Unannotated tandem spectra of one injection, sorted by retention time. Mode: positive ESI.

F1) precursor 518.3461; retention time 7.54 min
(89.0574,275) | (133.0849,834) | (155.1031,315) | (221.1553,305) | (269.2916,275) | (278.2034,305) | (470.0847,315) | (484.3557,264) | (498.2292,285) | (507.3630,285) | (515.3366,498) | (515.8149,264) | (516.3637,264) | (518.3406,10000)

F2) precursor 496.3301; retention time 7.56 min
(80.0531,286) | (126.9665,378) | (133.0839,538) | (199.0944,263) | (227.1267,263) | (276.1600,400) | (344.6690,286) | (359.0176,332) | (384.2319,263) | (450.4079,515) | (454.2628,332) | (485.3621,286) | (486.3423,320) | (496.3306,10000)

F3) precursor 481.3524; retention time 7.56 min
(85.1027,762) | (89.0709,662) | (90.0640,629) | (125.0779,695) | (223.0934,729) | (264.2502,662) | (375.7926,861) | (452.2945,1126) | (455.2416,629) | (465.3879,530) | (479.3705,629) | (481.3560,10000)

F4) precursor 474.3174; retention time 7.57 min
(89.0599,347) | (163.0298,716) | (193.0767,477) | (210.1172,477) | (221.1352,759) | (302.2368,434) | (351.2074,434) | (387.2545,369) | (396.3129,477) | (413.2508,586) | (413.2969,390) | (459.2665,434) | (471.3555,499) | (474.3168,10000)

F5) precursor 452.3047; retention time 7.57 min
(122.1069,619) | (125.1069,504) | (133.0832,688) | (145.1012,436) | (167.9999,642) | (175.1539,642) | (188.1082,619) | (209.0866,482) | (243.1508,757) | (295.2011,826) | (319.1993,528) | (335.0399,596) | (401.2764,504) | (452.3017,10000)

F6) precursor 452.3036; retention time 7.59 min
(107.0829,625) | (162.9065,757) | (172.0140,658) | (177.1111,757) | (209.1295,888) | (252.1472,526) | (255.2129,1118) | (263.1574,789) | (323.8033,921) | (419.2320,625) | (431.3900,789) | (437.2436,658) | (449.6725,625) | (452.3045,10000)

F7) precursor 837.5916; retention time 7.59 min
(252.1853,141) | (302.1291,141) | (308.9677,135) | (325.2693,135) | (367.0811,147) | (370.1838,147) | (497.3521,159) | (505.2986,129) | (545.2991,141) | (574.4148,135) | (614.3386,135) | (751.0344,147) | (815.5148,135) | (837.5906,10000)

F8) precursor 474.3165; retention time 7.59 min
(113.1417,540) | (120.0752,484) | (177.1118,540) | (210.1163,670) | (309.2532,559) | (333.1887,540) | (362.1934,484) | (364.1713,466) | (414.1356,522) | (455.3789,801) | (457.3763,577) | (463.3293,969) | (471.3271,503) | (474.3153,10000)

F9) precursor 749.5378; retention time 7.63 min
(99.0796,153) | (176.1422,123) | (214.9926,118) | (328.0513,112) | (420.9529,118) | (436.2599,133) | (533.0155,128) | (543.3643,164) | (619.4154,133) | (682.3257,123) | (709.4424,128) | (723.9395,143) | (747.3848,322) | (749.5417,10000)

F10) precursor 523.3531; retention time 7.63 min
(85.0774,7954) | (89.0639,7726) | (113.0646,4546) | (130.0997,5454) | (240.0279,6137) | (245.1365,4317) | (251.1130,8183) | (265.1441,5000) | (267.1144,5909) | (279.2172,5229) | (462.0507,4546) | (505.1230,5000) | (521.3453,10000) | (521.3880,5229)

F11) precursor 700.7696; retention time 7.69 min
(133.0831,4141) | (155.0987,3571) | (227.1263,6282) | (254.1476,5141) | (319.8927,3571) | (341.2948,3000) | (435.0013,3141) | (497.2325,2857) | (527.3036,2857) | (536.6802,4568) | (569.3046,3000) | (697.4796,10000) | (698.4390,4141) | (700.7686,7141)

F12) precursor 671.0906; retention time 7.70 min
(107.0669,863) | (117.0677,1022) | (124.0788,926) | (177.1237,894) | (197.1285,831) | (223.0670,990) | (259.1081,958) | (408.2672,1022) | (421.2274,958) | (482.7727,831) | (620.7216,863) | (650.2158,1086) | (663.7415,1150) | (671.0838,10000)

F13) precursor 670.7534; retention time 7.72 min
(97.1039,1546) | (162.0396,1436) | (166.0953,1436) | (175.0985,1326) | (177.1140,1767) | (309.1791,1877) | (427.2065,1602) | (485.3518,1546) | (514.4277,1436) | (662.7488,1546) | (667.4277,2098) | (668.3907,2265) | (669.1008,3148) | (670.7628,10000)

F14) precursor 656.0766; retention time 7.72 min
(89.0590,916) | (90.0617,1051) | (177.1108,1254) | (221.1399,1051) | (232.1326,1288) | (314.2429,1729) | (383.1165,983) | (383.2026,1119) | (556.3942,1593) | (640.5266,1085) | (653.4124,1729) | (654.4415,1864) | (654.4888,1017) | (656.0787,10000)

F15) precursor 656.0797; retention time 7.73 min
(87.0810,573) | (89.0595,613) | (133.0833,981) | (265.1375,777) | (309.1687,716) | (314.2407,736) | (584.4370,675) | (601.2430,757) | (641.4048,593) | (641.4709,716) | (653.4672,1248) | (653.8647,573) | (654.4280,1514) | (656.0793,10000)

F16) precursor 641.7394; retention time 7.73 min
(89.0576,990) | (102.0671,721) | (177.1145,1403) | (229.1961,577) | (232.1293,1382) | (233.0791,763) | (245.1553,557) | (314.7921,804) | (325.2304,825) | (331.1935,598) | (623.5660,598) | (639.5023,825) | (639.5764,577) | (641.7343,10000)

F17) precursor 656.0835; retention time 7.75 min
(177.0708,932) | (188.0937,836) | (195.0985,932) | (199.1197,1061) | (271.1461,965) | (289.1664,804) | (415.2394,1639) | (561.9984,1286) | (612.3906,965) | (639.5126,1446) | (652.4412,1061) | (653.4259,1061) | (654.4221,3567) | (656.0781,10000)

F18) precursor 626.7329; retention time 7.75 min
(226.8689,636) | (268.9950,785) | (311.9422,677) | (353.9545,758) | (476.9943,839) | (477.9868,798) | (559.0225,961) | (616.2653,609) | (622.0357,839) | (623.0327,10000) | (624.0338,8052) | (625.0414,649) | (625.0815,853) | (626.7285,6064)

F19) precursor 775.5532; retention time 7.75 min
(189.0995,921) | (227.1276,742) | (419.2423,716) | (423.3251,716) | (477.9804,614) | (525.2859,511) | (605.4229,537) | (642.5850,614) | (659.0769,588) | (727.4026,690) | (772.0521,563) | (773.0507,614) | (773.5466,921) | (775.5530,10000)

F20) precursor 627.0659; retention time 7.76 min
(168.0938,729) | (188.1010,891) | (199.1261,749) | (212.9182,749) | (285.9579,1295) | (479.9834,749) | (619.3983,1174) | (619.7335,1397) | (623.0386,1032) | (624.0334,10000) | (624.9191,749) | (625.0468,1053) | (625.3981,1761) | (627.0611,9410)

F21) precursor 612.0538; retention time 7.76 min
(89.0592,869) | (111.1169,536) | (124.0805,499) | (133.0826,1387) | (183.1013,629) | (197.1070,666) | (210.1093,629) | (257.8108,555) | (359.2798,647) | (485.3567,610) | (595.4837,499) | (604.7357,573) | (610.3802,610) | (612.0507,10000)

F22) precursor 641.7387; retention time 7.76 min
(133.0876,1056) | (134.1092,754) | (226.9483,776) | (247.2162,970) | (253.1429,668) | (323.8459,1250) | (567.3344,711) | (627.0486,1013) | (628.9612,733) | (634.4081,1142) | (639.4078,884) | (639.7532,1250) | (640.0756,1962) | (641.7379,10000)

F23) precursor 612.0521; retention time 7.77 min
(89.0576,368) | (166.0939,438) | (197.1048,318) | (199.1183,328) | (221.1190,348) | (250.8042,318) | (255.1711,328) | (312.2603,318) | (325.2302,348) | (521.2968,318) | (598.1271,368) | (605.2614,368) | (610.3861,418) | (612.0521,10000)

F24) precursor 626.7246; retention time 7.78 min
(232.1276,758) | (245.9393,1530) | (247.9326,1190) | (287.9438,823) | (289.9367,902) | (309.9570,758) | (394.9742,941) | (540.0066,1046) | (541.0049,1674) | (622.0281,1333) | (623.0317,10000) | (624.0345,8027) | (625.0415,915) | (626.7295,7817)

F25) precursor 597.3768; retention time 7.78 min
(89.0603,392) | (133.0816,958) | (177.1105,1132) | (185.0538,494) | (197.1054,377) | (221.1463,624) | (358.7733,494) | (452.1835,450) | (520.9902,552) | (562.3916,435) | (594.6274,508) | (595.4931,581) | (595.7189,856) | (597.3801,10000)

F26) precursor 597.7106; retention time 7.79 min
(133.0852,781) | (155.1097,446) | (166.0902,569) | (177.1118,747) | (287.1650,402) | (303.7588,368) | (309.1708,390) | (314.2442,390) | (336.7701,368) | (380.2805,368) | (569.3185,402) | (590.0405,535) | (595.4395,468) | (597.7101,10000)

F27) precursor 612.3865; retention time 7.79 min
(80.0578,561) | (89.0588,858) | (133.0809,578) | (188.1045,613) | (257.8142,701) | (276.1537,561) | (358.2589,473) | (560.5214,683) | (569.3359,648) | (590.3576,508) | (606.7883,805) | (610.4026,1542) | (610.8088,613) | (612.3848,10000)

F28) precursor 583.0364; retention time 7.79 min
(133.0861,716) | (146.0912,430) | (168.1077,482) | (177.1162,703) | (192.1137,430) | (235.7824,573) | (349.1812,391) | (424.3073,417) | (569.4053,521) | (573.7050,456) | (575.3759,391) | (581.0015,456) | (581.5262,430) | (583.0361,10000)

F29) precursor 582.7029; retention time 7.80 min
(89.0620,339) | (133.0873,599) | (144.0772,575) | (164.0948,236) | (166.0906,817) | (188.1034,532) | (212.1336,272) | (221.1415,514) | (252.1423,248) | (334.8994,290) | (575.3788,242) | (580.6878,575) | (581.0442,593) | (582.6986,10000)

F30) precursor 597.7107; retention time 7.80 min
(89.0588,560) | (150.9941,529) | (168.1031,342) | (177.1171,457) | (221.1375,322) | (254.1427,332) | (336.2650,342) | (441.9999,550) | (583.3687,508) | (583.7020,374) | (595.3809,342) | (595.7164,695) | (596.0406,384) | (597.7086,10000)

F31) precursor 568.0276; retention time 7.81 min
(133.0855,435) | (139.1529,449) | (188.1028,1348) | (190.1228,435) | (210.1206,710) | (217.1059,464) | (380.2938,449) | (423.0477,551) | (476.9430,493) | (537.3307,565) | (551.5375,594) | (560.8651,478) | (566.3561,580) | (568.0255,10000)

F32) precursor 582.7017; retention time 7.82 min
(89.0598,274) | (101.1005,255) | (124.0779,317) | (133.0863,311) | (188.1012,336) | (199.1240,386) | (221.1380,429) | (232.1324,342) | (254.1476,336) | (332.1831,298) | (350.2585,267) | (575.3687,392) | (581.0550,435) | (582.6982,10000)

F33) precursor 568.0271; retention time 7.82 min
(80.0532,261) | (89.0598,1060) | (133.0837,553) | (146.0928,253) | (168.1094,284) | (210.1161,729) | (235.7966,422) | (299.1504,253) | (309.1071,253) | (442.0221,284) | (487.1219,253) | (530.2411,261) | (560.7067,307) | (568.0257,10000)

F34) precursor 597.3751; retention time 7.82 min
(146.0870,597) | (347.1646,556) | (364.2451,597) | (370.9251,761) | (471.3415,823) | (481.2556,556) | (512.9808,700) | (553.6761,741) | (561.3433,556) | (562.8780,782) | (573.4725,679) | (594.7376,658) | (595.2752,741) | (597.3792,10000)

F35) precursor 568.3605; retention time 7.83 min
(86.1012,227) | (141.1618,206) | (144.0772,530) | (166.0903,335) | (188.1048,427) | (420.3413,201) | (468.2549,247) | (547.0212,237) | (556.1558,232) | (560.6894,474) | (561.0186,211) | (566.7013,340) | (566.7258,345) | (568.3584,10000)

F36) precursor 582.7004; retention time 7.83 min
(89.0604,964) | (133.0891,674) | (144.0767,1000) | (166.0873,434) | (183.0639,410) | (185.0880,398) | (302.1736,398) | (336.7560,385) | (472.2630,422) | (554.0278,374) | (563.2537,361) | (574.0854,361) | (576.0418,398) | (582.7037,10000)

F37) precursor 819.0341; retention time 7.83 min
(133.0886,410) | (166.0862,579) | (177.1165,760) | (221.1407,688) | (222.1432,386) | (343.4252,350) | (409.3210,362) | (445.2621,362) | (692.9258,350) | (716.9327,422) | (816.0486,1303) | (816.5644,1375) | (817.0771,724) | (819.0303,10000)

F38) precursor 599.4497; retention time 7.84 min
(133.0894,406) | (195.0090,395) | (444.3182,395) | (584.3313,384) | (591.7709,417) | (595.3328,461) | (596.0355,384) | (596.6582,340) | (597.1494,384) | (597.3787,6191) | (597.4896,351) | (597.5211,428) | (597.7145,5830) | (599.4493,10000)

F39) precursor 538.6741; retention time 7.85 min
(89.0574,920) | (120.0740,298) | (133.0874,307) | (166.0887,604) | (175.1021,334) | (177.1122,352) | (188.0987,550) | (210.1221,289) | (336.7664,316) | (425.2499,316) | (477.8482,289) | (518.2990,298) | (531.6771,325) | (538.6735,10000)

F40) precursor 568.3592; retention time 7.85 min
(133.0867,1096) | (173.0932,478) | (177.1131,857) | (199.2053,618) | (210.1132,450) | (221.1332,688) | (279.8210,421) | (307.9073,407) | (490.0002,421) | (523.6428,421) | (552.1325,464) | (565.3621,435) | (566.3624,632) | (568.3618,10000)

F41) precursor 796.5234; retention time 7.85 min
(89.0591,944) | (141.0508,253) | (297.3141,367) | (381.2700,385) | (421.2393,280) | (602.6555,280) | (764.0273,323) | (768.6328,306) | (792.5575,3119) | (793.5545,1539) | (793.9572,271) | (794.0413,2368) | (794.5402,1416) | (796.5177,10000)

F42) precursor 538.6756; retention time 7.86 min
(89.0601,231) | (101.1236,166) | (124.0795,231) | (133.0880,255) | (144.0769,267) | (175.0943,190) | (177.1127,186) | (188.1062,377) | (232.1298,247) | (254.1439,279) | (421.2325,194) | (527.3834,162) | (531.6818,202) | (538.6734,10000)

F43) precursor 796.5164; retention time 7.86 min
(80.0519,272) | (133.0872,292) | (142.1019,240) | (144.0766,207) | (157.0826,240) | (203.0928,207) | (397.2430,395) | (413.8171,227) | (792.5515,3330) | (793.3048,201) | (793.5531,1477) | (794.0172,713) | (794.5415,1245) | (796.5153,10000)

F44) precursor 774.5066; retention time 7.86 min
(89.0584,686) | (90.0527,183) | (133.0876,183) | (177.1214,271) | (221.1314,221) | (249.0483,183) | (265.1751,266) | (311.2975,327) | (396.0025,227) | (434.3267,205) | (513.3544,183) | (772.0288,553) | (772.5283,1151) | (774.5009,10000)

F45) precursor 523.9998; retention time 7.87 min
(133.0850,1173) | (155.0935,478) | (208.1252,559) | (210.1192,614) | (232.1323,423) | (254.1530,478) | (280.1516,668) | (298.1672,723) | (333.1906,518) | (509.1932,464) | (514.2322,437) | (515.2613,423) | (521.3312,600) | (523.9969,10000)

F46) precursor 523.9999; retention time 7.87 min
(89.0592,368) | (145.0626,219) | (155.0984,274) | (177.1145,274) | (188.1031,251) | (190.1196,243) | (209.1084,219) | (221.1431,321) | (298.6791,329) | (354.1753,227) | (383.3366,219) | (408.2081,196) | (456.3316,219) | (523.9986,10000)

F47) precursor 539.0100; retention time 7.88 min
(89.0593,1751) | (124.0756,754) | (133.9706,876) | (223.1000,730) | (234.7978,851) | (282.2785,1046) | (354.3588,778) | (447.2607,803) | (452.2418,705) | (521.2823,705) | (536.4055,827) | (537.0182,705) | (537.3786,924) | (539.0068,10000)

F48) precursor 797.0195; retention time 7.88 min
(89.0617,405) | (133.0848,1002) | (207.0993,334) | (299.1873,314) | (341.3414,486) | (377.2122,365) | (415.2536,314) | (792.5602,709) | (793.5465,1307) | (793.5659,1529) | (794.0287,668) | (794.5385,1276) | (795.0365,871) | (797.0190,10000)

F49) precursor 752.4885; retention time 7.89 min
(89.0602,330) | (133.0865,434) | (177.1115,181) | (221.1375,175) | (265.1670,161) | (341.3374,215) | (397.2555,128) | (741.4999,124) | (742.0096,135) | (748.5296,807) | (749.5275,728) | (750.0115,812) | (750.5107,524) | (752.4897,10000)

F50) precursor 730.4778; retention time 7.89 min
(89.0615,385) | (133.0866,587) | (155.1796,168) | (177.1153,284) | (199.0985,188) | (199.1281,582) | (205.1397,178) | (265.1829,164) | (558.6744,178) | (719.9893,308) | (723.1584,308) | (727.9982,909) | (728.5046,419) | (730.4776,10000)

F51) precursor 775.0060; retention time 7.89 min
(89.0608,464) | (133.0863,492) | (166.0922,407) | (177.1125,260) | (209.0119,221) | (235.1479,187) | (276.1530,215) | (472.2725,192) | (527.1772,192) | (771.4955,373) | (772.0178,764) | (772.5278,922) | (773.0300,532) | (775.0047,10000)

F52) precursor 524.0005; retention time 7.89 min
(80.0559,791) | (86.1034,490) | (133.0850,475) | (155.0902,538) | (181.0019,459) | (188.1073,459) | (211.1221,490) | (251.0666,554) | (477.6820,696) | (478.9456,506) | (517.4875,728) | (521.3541,633) | (522.2879,569) | (524.0013,10000)

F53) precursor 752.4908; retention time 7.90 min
(133.0831,272) | (172.9702,130) | (175.0949,130) | (177.1148,182) | (203.1468,130) | (463.2356,205) | (748.5278,1318) | (749.5310,529) | (750.0083,633) | (750.2285,160) | (750.4370,134) | (750.5196,879) | (750.6671,141) | (752.4894,10000)

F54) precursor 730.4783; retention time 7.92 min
(89.0597,278) | (133.0871,134) | (165.0760,128) | (177.1151,134) | (221.1404,236) | (287.1779,105) | (336.2555,139) | (397.2364,110) | (661.3926,105) | (697.9940,113) | (719.9719,118) | (727.9989,597) | (728.5020,351) | (730.4767,10000)

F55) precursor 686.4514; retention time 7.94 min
(89.0586,307) | (117.0916,72) | (133.0884,305) | (177.1160,201) | (243.1530,195) | (254.1454,163) | (265.1655,78) | (377.1971,64) | (675.4575,95) | (675.9556,89) | (676.4628,114) | (683.9726,646) | (684.4771,515) | (686.4501,10000)

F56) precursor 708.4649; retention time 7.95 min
(89.0587,114) | (133.0853,265) | (144.0776,86) | (177.1177,102) | (221.1430,172) | (243.1432,100) | (293.8765,154) | (303.7635,86) | (365.2123,86) | (704.5045,188) | (705.5011,270) | (705.9968,540) | (706.4898,416) | (708.4638,10000)

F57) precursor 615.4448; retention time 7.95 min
(133.0865,126) | (184.0721,138) | (185.9504,118) | (191.0917,134) | (243.9195,150) | (246.9202,301) | (285.0159,163) | (299.0553,138) | (356.0670,191) | (357.0633,150) | (360.1617,146) | (372.1036,138) | (388.0204,150) | (615.4418,10000)

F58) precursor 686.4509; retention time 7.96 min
(89.0613,176) | (133.0859,339) | (177.1081,85) | (199.1250,125) | (221.1443,145) | (243.1546,198) | (295.1601,85) | (509.4011,98) | (595.0573,88) | (675.4489,110) | (678.6958,88) | (683.9777,379) | (684.4789,529) | (686.4483,10000)

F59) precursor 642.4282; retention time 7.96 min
(89.0583,415) | (133.0873,453) | (134.0905,200) | (155.0991,189) | (177.1128,496) | (199.1240,186) | (221.1447,183) | (243.1507,132) | (265.1610,226) | (631.4291,129) | (639.4519,127) | (639.9493,146) | (640.4573,159) | (642.4245,10000)

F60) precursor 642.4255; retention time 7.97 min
(89.0592,249) | (102.0665,73) | (133.0870,250) | (155.1000,102) | (177.1136,276) | (199.1232,120) | (221.1386,287) | (265.1654,82) | (441.2697,69) | (631.4286,70) | (631.9459,130) | (639.9493,543) | (640.4525,382) | (642.4236,10000)

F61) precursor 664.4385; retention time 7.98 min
(89.0584,239) | (133.0927,182) | (155.0989,81) | (177.1092,254) | (221.1380,141) | (240.1275,90) | (265.1739,92) | (287.1735,94) | (309.1969,77) | (609.1345,77) | (661.4780,350) | (661.9623,305) | (662.4661,472) | (664.4362,10000)

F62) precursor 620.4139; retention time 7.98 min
(245.9375,2269) | (246.9221,1558) | (247.9351,1497) | (269.9358,1443) | (287.9479,1710) | (331.9541,2411) | (351.9598,1554) | (393.9725,2281) | (413.9755,2231) | (475.9905,2091) | (477.9884,3206) | (540.0067,7656) | (558.0162,2666) | (620.4103,10000)

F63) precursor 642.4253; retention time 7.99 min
(85.1009,79) | (89.0587,170) | (133.0833,226) | (155.0986,60) | (177.1117,249) | (199.1307,78) | (221.1367,145) | (243.1598,123) | (385.3745,70) | (631.4340,93) | (631.9312,126) | (639.9507,510) | (640.4467,416) | (642.4233,10000)

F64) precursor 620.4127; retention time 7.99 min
(245.9363,1169) | (246.9213,763) | (247.9338,773) | (269.9385,697) | (287.9480,909) | (289.9434,1082) | (331.9550,856) | (393.9700,1490) | (455.9868,765) | (475.9948,1088) | (477.9887,1418) | (540.0057,3315) | (558.0161,1151) | (620.4111,10000)

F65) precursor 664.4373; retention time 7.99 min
(89.0605,333) | (102.0649,168) | (133.0845,203) | (177.1118,298) | (199.1244,162) | (221.1393,246) | (380.7854,148) | (598.3966,148) | (653.4421,116) | (653.9452,208) | (661.4825,220) | (661.9635,275) | (662.4605,674) | (664.4387,10000)

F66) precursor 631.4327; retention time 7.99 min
(87.0407,3101) | (89.0616,3567) | (109.0695,2280) | (133.0870,3625) | (144.0738,2397) | (210.1192,3508) | (232.1302,4795) | (254.1383,5557) | (336.2580,4561) | (355.0724,2749) | (371.1011,3333) | (628.3969,10000) | (628.8961,2339) | (631.4376,4443)

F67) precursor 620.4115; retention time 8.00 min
(243.9415,378) | (245.9384,670) | (246.9207,385) | (269.9358,388) | (287.9478,448) | (331.9531,635) | (393.9691,392) | (413.9776,568) | (455.9884,427) | (475.9917,537) | (477.9870,775) | (540.0035,1422) | (558.0167,764) | (620.4111,10000)

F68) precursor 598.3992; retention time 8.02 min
(89.0600,166) | (133.0853,236) | (144.0756,62) | (155.0978,140) | (177.1105,286) | (199.1265,142) | (210.1163,65) | (243.1519,117) | (276.1566,111) | (587.4097,101) | (587.9047,71) | (595.9203,168) | (596.4236,213) | (598.3989,10000)

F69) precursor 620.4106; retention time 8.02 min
(245.9373,1573) | (246.9212,1166) | (267.9440,743) | (287.9485,1032) | (289.9449,999) | (331.9540,1105) | (393.9681,1626) | (413.9775,1010) | (455.9866,779) | (475.9944,1048) | (477.9901,1372) | (540.0044,3489) | (558.0189,1687) | (620.4111,10000)

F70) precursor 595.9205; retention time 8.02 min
(89.0584,9468) | (133.0850,10000) | (177.1155,3333) | (199.1260,4199) | (220.1828,1866) | (221.1371,5732) | (266.1761,2400) | (311.3004,2666) | (355.2954,2000) | (419.2254,2267) | (469.1880,2000) | (587.4099,7002) | (593.5983,2200) | (595.9204,7666)

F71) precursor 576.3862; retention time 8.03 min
(133.0868,283) | (155.1009,272) | (177.1143,235) | (221.1374,146) | (232.1248,125) | (243.1564,128) | (402.8079,118) | (439.2483,204) | (565.3939,160) | (566.4132,121) | (573.4324,123) | (573.9088,160) | (574.4173,158) | (576.3846,10000)

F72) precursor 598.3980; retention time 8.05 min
(85.0990,173) | (133.0873,184) | (175.0994,102) | (177.1149,208) | (221.1359,184) | (254.1550,108) | (298.1891,129) | (358.2777,91) | (472.7748,102) | (565.8973,120) | (572.4548,123) | (587.4051,234) | (595.9175,129) | (598.3989,10000)

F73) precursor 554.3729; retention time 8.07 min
(89.0599,353) | (127.1458,102) | (133.0803,166) | (155.1001,193) | (177.1109,370) | (199.1235,150) | (282.2782,86) | (352.7982,91) | (417.2186,142) | (428.2776,99) | (551.3957,96) | (551.8896,134) | (552.3888,166) | (554.3727,10000)

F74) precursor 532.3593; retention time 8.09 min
(85.1014,121) | (142.1678,108) | (144.0752,212) | (221.1402,118) | (222.1436,104) | (232.1242,233) | (276.1500,98) | (406.2412,108) | (521.3658,145) | (521.8731,115) | (525.7858,158) | (529.8915,152) | (530.4121,121) | (532.3585,10000)

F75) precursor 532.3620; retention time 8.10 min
(87.0430,271) | (89.0607,394) | (117.0879,142) | (123.0419,166) | (133.0811,214) | (199.1270,242) | (211.2454,157) | (221.1426,214) | (265.1664,142) | (287.1902,147) | (404.7391,138) | (523.2717,138) | (529.6603,161) | (532.3588,10000)

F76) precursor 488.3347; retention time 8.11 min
(84.0899,248) | (89.0577,703) | (97.0997,331) | (133.0797,538) | (164.1139,352) | (177.1105,610) | (184.8851,228) | (188.1025,383) | (199.1287,620) | (254.1571,403) | (308.9215,248) | (435.9247,300) | (485.3226,414) | (488.3324,10000)

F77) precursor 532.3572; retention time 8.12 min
(80.9498,185) | (89.0654,318) | (133.0918,306) | (166.0890,185) | (168.1111,219) | (196.8592,214) | (215.1836,173) | (298.1701,323) | (362.2176,219) | (368.1042,260) | (390.8218,173) | (394.3307,237) | (521.3771,179) | (532.3583,10000)

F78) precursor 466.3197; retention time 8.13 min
(80.9442,324) | (89.0575,673) | (111.0778,249) | (133.0901,312) | (164.0959,511) | (175.9911,287) | (199.1267,324) | (211.0560,249) | (221.1333,337) | (242.8556,299) | (266.1129,249) | (295.2670,237) | (371.3189,224) | (466.3188,10000)

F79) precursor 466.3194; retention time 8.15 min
(89.0337,508) | (89.0570,665) | (107.0791,473) | (127.0793,630) | (155.0986,526) | (168.0959,473) | (188.1015,560) | (190.9005,560) | (393.1562,526) | (420.9495,508) | (429.3249,490) | (463.9328,560) | (464.3230,560) | (466.3162,10000)

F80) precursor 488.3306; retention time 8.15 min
(111.1214,581) | (124.0729,465) | (133.0733,305) | (133.1022,320) | (144.0776,523) | (164.1025,378) | (284.8199,407) | (292.9607,407) | (351.1896,305) | (363.7102,320) | (410.9590,378) | (446.2510,581) | (477.3501,436) | (488.3301,10000)

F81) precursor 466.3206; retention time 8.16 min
(89.0552,728) | (90.0640,519) | (133.0822,1195) | (136.9742,701) | (147.8331,493) | (149.0938,519) | (203.1492,571) | (227.0235,598) | (284.8466,753) | (295.1520,857) | (448.4241,545) | (464.1989,493) | (464.4387,623) | (466.3221,10000)

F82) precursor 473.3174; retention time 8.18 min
(155.0297,676) | (173.0386,1240) | (249.0719,3071) | (250.0741,1747) | (291.1129,817) | (305.1306,8340) | (306.1312,1240) | (361.1960,10000) | (362.0586,986) | (362.2008,2534) | (363.1519,930) | (417.2525,5156) | (418.2574,2957) | (473.3233,6450)

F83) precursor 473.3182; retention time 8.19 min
(163.0533,605) | (173.0392,628) | (188.1182,698) | (229.0937,628) | (249.0655,3838) | (250.0695,1744) | (305.1268,5068) | (307.1064,651) | (331.1219,605) | (361.1937,10000) | (362.1945,2372) | (417.2565,7490) | (418.2841,605) | (473.3186,7676)

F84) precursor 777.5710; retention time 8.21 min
(75.0220,198) | (184.0745,228) | (314.9761,156) | (330.1983,156) | (361.2325,186) | (433.3724,144) | (453.3714,192) | (481.2814,150) | (638.1444,180) | (735.1608,144) | (773.6520,180) | (775.4781,162) | (775.6125,192) | (777.5706,10000)

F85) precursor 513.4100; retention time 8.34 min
(133.0979,198) | (175.0645,287) | (217.1956,189) | (236.1384,171) | (245.0044,180) | (260.2394,162) | (286.8123,180) | (342.9821,198) | (349.1014,198) | (354.8389,314) | (366.0384,243) | (429.1147,269) | (511.6674,144) | (513.4152,10000)

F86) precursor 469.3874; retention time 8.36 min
(128.9551,327) | (162.9081,344) | (164.9165,475) | (188.9145,409) | (239.2503,344) | (271.1158,409) | (284.8192,1293) | (301.0107,311) | (302.8314,344) | (303.8327,360) | (328.9984,327) | (449.8340,409) | (453.8283,327) | (469.3883,10000)

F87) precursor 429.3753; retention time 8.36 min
(99.0794,643) | (117.0689,535) | (159.1159,1006) | (162.8934,643) | (175.1110,1263) | (189.1633,535) | (191.1452,535) | (235.1855,643) | (235.2352,643) | (411.3698,750) | (411.7852,557) | (412.3691,535) | (427.3099,578) | (429.3763,10000)

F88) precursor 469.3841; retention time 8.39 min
(132.9942,487) | (151.1567,1119) | (176.0112,560) | (181.1001,462) | (199.1471,535) | (213.1637,584) | (216.1141,657) | (217.2016,706) | (244.1011,608) | (284.7588,657) | (284.8172,632) | (395.3600,681) | (437.4058,487) | (469.3874,10000)

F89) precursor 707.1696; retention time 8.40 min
(271.1801,424) | (284.8355,482) | (297.0886,702) | (299.0663,512) | (349.3531,512) | (357.0677,497) | (359.0797,395) | (372.1039,409) | (373.1124,775) | (644.0133,453) | (703.9583,482) | (704.2086,453) | (705.0012,482) | (707.1662,10000)

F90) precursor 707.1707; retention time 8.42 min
(203.0527,282) | (224.0719,291) | (225.0376,340) | (226.0441,252) | (287.0040,349) | (392.0429,417) | (431.0894,398) | (447.1114,243) | (465.3719,243) | (554.1672,282) | (593.1428,330) | (626.3574,311) | (705.5482,252) | (707.1703,10000)

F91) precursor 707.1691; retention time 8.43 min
(301.0468,338) | (339.1424,300) | (358.0475,300) | (359.0252,273) | (371.0946,599) | (372.0995,312) | (430.0899,300) | (441.3320,482) | (448.1180,365) | (500.1968,338) | (527.8398,312) | (540.8622,378) | (703.5220,326) | (707.1737,10000)
